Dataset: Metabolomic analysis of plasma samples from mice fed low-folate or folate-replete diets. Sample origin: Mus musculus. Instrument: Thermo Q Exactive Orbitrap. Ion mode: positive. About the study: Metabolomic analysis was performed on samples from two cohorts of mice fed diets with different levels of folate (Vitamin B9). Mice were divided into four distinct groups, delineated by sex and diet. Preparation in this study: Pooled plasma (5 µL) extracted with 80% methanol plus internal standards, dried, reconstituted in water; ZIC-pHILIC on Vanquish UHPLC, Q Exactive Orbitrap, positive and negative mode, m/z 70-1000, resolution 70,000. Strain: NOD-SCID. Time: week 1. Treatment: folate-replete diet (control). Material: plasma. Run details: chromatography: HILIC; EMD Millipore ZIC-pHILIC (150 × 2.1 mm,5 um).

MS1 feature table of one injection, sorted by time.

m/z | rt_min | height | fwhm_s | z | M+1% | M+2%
87.623 | 5.83 | 8.5e4 | 7 | - | - | -
860.420 | 5.84 | 2.5e5 | 17 | - | - | -
96.864 | 5.84 | 1.4e5 | 24 | - | - | -
195.123 | 5.84 | 1.4e5 | 16 | - | - | -
353.207 | 5.84 | 1.1e5 | 14 | - | - | -
97.040 | 5.84 | 9.7e4 | 34 | - | - | -
731.604 | 5.84 | 9.6e4 | 6 | - | - | -
116.107 | 5.86 | 5.6e5 | 25 | - | - | -
874.785 | 5.86 | 3.7e5 | 12 | - | - | -
621.564 | 5.86 | 3.3e5 | 16 | - | - | -
109.101 | 5.86 | 2.2e5 | 95 | - | - | -
237.911 | 5.86 | 1.8e5 | 27 | - | - | -
434.334 | 5.86 | 1.6e5 | 27 | - | - | -
804.402 | 5.86 | 1.6e5 | 17 | - | - | -
127.039 | 5.86 | 1.5e5 | 18 | - | - | -
190.097 | 5.86 | 1.5e5 | 47 | - | - | -
91.075 | 5.86 | 1.3e5 | 21 | - | - | -
92.081 | 5.86 | 1.3e5 | 22 | - | - | -
96.901 | 5.86 | 1.2e5 | 8 | - | - | -
139.050 | 5.86 | 1.0e5 | 6 | - | - | -
362.138 | 5.86 | 9.2e4 | 6 | - | - | -
204.131 | 5.88 | 1.2e6 | 15 | - | - | -
212.105 | 5.88 | 1.9e5 | 8 | - | - | -
135.106 | 5.88 | 1.9e5 | 9 | - | - | -
228.098 | 5.88 | 1.4e5 | 14 | - | - | -
158.081 | 5.88 | 1.4e5 | 8 | - | - | -
151.096 | 5.88 | 1.3e5 | 15 | - | - | -
92.822 | 5.88 | 1.1e5 | 10 | - | - | -
864.573 | 5.88 | 1.1e5 | 13 | - | - | -
203.183 | 5.88 | 8.6e4 | 12 | - | - | -
96.862 | 5.88 | 8.1e4 | 18 | - | - | -
129.105 | 5.90 | 4.4e5 | 13 | - | - | -
204.146 | 5.90 | 1.9e5 | 13 | - | - | -
204.156 | 5.90 | 1.7e5 | 16 | - | - | -
115.123 | 5.90 | 1.0e5 | 12 | - | - | -
204.135 | 5.92 | 9.9e5 | 12 | - | - | -
205.121 | 5.92 | 7.5e5 | 17 | - | - | -
204.107 | 5.92 | 3.5e5 | 13 | - | - | -
158.118 | 5.92 | 3.3e5 | 41 | - | - | -
842.401 | 5.92 | 3.3e5 | 10 | - | - | -
164.070 | 5.92 | 2.3e5 | 20 | - | - | -
836.543 | 5.92 | 1.9e5 | 14 | - | - | -
92.602 | 5.92 | 1.8e5 | 27 | - | - | -
237.196 | 5.92 | 1.5e5 | 22 | - | - | -
185.092 | 5.92 | 1.2e5 | 5 | - | - | -
240.142 | 5.92 | 1.2e5 | 17 | - | - | -
181.122 | 5.92 | 1.0e5 | 12 | - | - | -
92.844 | 5.92 | 9.8e4 | 9 | - | - | -
621.063 | 5.94 | 3.6e5 | 7 | - | - | -
102.091 | 5.94 | 3.0e5 | 12 | - | - | -
384.220 | 5.94 | 1.9e5 | 22 | - | - | -
830.086 | 5.94 | 1.8e5 | 20 | - | - | -
129.066 | 5.94 | 1.4e5 | 29 | - | - | -
99.055 | 5.94 | 1.1e5 | 28 | - | - | -
147.984 | 5.94 | 1.0e5 | 23 | - | - | -
172.170 | 5.96 | 1.1e6 | 23 | 1 | 14 | -
235.913 | 5.96 | 6.9e5 | 36 | - | - | -
621.313 | 5.96 | 4.9e5 | 22 | - | - | -
186.112 | 5.96 | 4.9e5 | 16 | - | - | -
221.092 | 5.96 | 2.4e5 | 16 | - | - | -
208.154 | 5.96 | 1.9e5 | 30 | - | - | -
888.568 | 5.96 | 1.6e5 | 30 | - | - | -
764.520 | 5.96 | 1.5e5 | 23 | - | - | -
92.676 | 5.96 | 1.3e5 | 23 | - | - | -
168.066 | 5.96 | 1.1e5 | 17 | - | - | -
834.760 | 5.98 | 9.6e5 | 32 | - | - | -
160.133 | 5.98 | 4.3e5 | 13 | - | - | -
167.081 | 5.98 | 3.9e5 | 16 | - | - | -
248.170 | 5.98 | 3.6e5 | 24 | - | - | -
121.966 | 5.98 | 3.5e5 | 96 | - | - | -
842.735 | 5.98 | 2.9e5 | 22 | - | - | -
190.107 | 5.98 | 1.5e5 | 17 | - | - | -
744.587 | 5.98 | 1.4e5 | 25 | - | - | -
269.186 | 5.98 | 1.3e5 | 8 | - | - | -
92.120 | 5.98 | 1.1e5 | 16 | - | - | -
747.572 | 5.98 | 1.0e5 | 10 | - | - | -
116.071 | 6.00 | 1.1e6 | 17 | - | - | -
144.102 | 6.00 | 9.1e5 | 35 | - | - | -
836.076 | 6.00 | 7.8e5 | 24 | - | - | -
204.110 | 6.00 | 7.2e5 | 19 | 1 | 19 | -
204.198 | 6.00 | 5.9e5 | 8 | - | - | -
829.752 | 6.00 | 4.0e5 | 22 | - | - | -
250.074 | 6.00 | 3.7e5 | 15 | - | - | -
193.134 | 6.00 | 3.0e5 | 83 | - | - | -
100.112 | 6.00 | 2.4e5 | 22 | - | - | -
92.639 | 6.00 | 2.0e5 | 24 | - | - | -
87.286 | 6.00 | 1.9e5 | 19 | - | - | -
131.053 | 6.00 | 1.8e5 | 14 | - | - | -
90.290 | 6.00 | 1.2e5 | 12 | - | - | -
133.086 | 6.00 | 1.2e5 | 37 | - | - | -
92.601 | 6.00 | 1.0e5 | 22 | - | - | -
84.044 | 6.02 | 6.5e5 | 17 | - | - | -
836.409 | 6.02 | 5.5e5 | 12 | - | - | -
142.086 | 6.02 | 2.3e5 | 31 | - | - | -
326.087 | 6.02 | 1.7e5 | 6 | - | - | -
689.557 | 6.02 | 1.4e5 | 25 | - | - | -
92.083 | 6.04 | 2.1e5 | 30 | - | - | -
792.587 | 6.04 | 1.4e5 | 31 | - | - | -
249.185 | 6.04 | 1.2e5 | 10 | - | - | -
202.180 | 6.06 | 8.8e5 | 28 | - | - | -
